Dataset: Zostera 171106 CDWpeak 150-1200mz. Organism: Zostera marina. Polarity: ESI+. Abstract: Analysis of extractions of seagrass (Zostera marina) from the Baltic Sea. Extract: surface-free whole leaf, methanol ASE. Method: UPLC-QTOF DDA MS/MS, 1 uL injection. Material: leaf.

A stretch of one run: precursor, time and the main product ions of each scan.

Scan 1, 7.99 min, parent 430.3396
311.295 100 | 312.296 12 | 312.309 5 | 313.304 3 | 324.327 2 | 325.327 5 | 326.334 17 | 327.338 2

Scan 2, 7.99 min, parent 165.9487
165.050 1 | 165.063 1 | 165.072 6 | 165.092 1 | 165.141 1 | 165.982 100 | 166.085 2 | 166.126 2 | 166.156 1

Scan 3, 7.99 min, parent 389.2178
158.941 52 | 223.199 58 | 235.014 73 | 242.090 100 | 291.171 52 | 305.124 65 | 309.168 78 | 311.132 59 | 325.081 54 | 371.223 63

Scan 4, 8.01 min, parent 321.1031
257.095 6 | 261.129 8 | 273.090 8 | 274.099 5 | 288.114 9 | 289.122 100 | 290.127 22 | 305.118 15 | 306.124 76 | 307.127 12

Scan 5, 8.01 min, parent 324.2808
229.104 15 | 243.885 19 | 245.881 4 | 284.169 4 | 285.101 5 | 285.167 100 | 286.171 10

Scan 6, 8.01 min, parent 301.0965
217.970 20 | 220.127 6 | 245.080 15 | 245.101 12 | 272.120 17 | 273.091 100 | 283.272 6 | 285.685 6 | 287.094 6 | 287.107 10

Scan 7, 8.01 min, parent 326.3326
155.032 4 | 173.045 3 | 229.104 18 | 243.884 15 | 245.878 7 | 254.248 4 | 285.093 3 | 285.167 100 | 286.172 13 | 326.336 5

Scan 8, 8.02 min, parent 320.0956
257.095 6 | 261.129 9 | 273.091 8 | 274.098 5 | 288.115 9 | 289.122 100 | 290.127 22 | 305.118 19 | 306.124 73 | 307.128 11

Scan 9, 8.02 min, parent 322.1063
243.886 6 | 257.095 5 | 261.130 9 | 285.168 27 | 288.115 7 | 289.122 100 | 290.127 28 | 291.132 5 | 306.125 71 | 307.128 17

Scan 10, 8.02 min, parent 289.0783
233.093 17 | 257.092 32 | 257.105 31 | 258.103 27 | 259.114 17 | 261.091 25 | 261.128 100 | 271.112 39 | 273.091 30 | 274.109 19

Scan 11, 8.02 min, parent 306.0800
184.883 44 | 259.100 12 | 259.113 36 | 273.092 91 | 274.101 26 | 287.103 17 | 288.113 100 | 288.123 42 | 289.128 30 | 291.100 58

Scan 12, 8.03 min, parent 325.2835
155.029 3 | 215.885 2 | 229.105 15 | 243.885 23 | 244.888 3 | 245.882 8 | 284.168 4 | 285.104 5 | 285.167 100 | 286.171 14
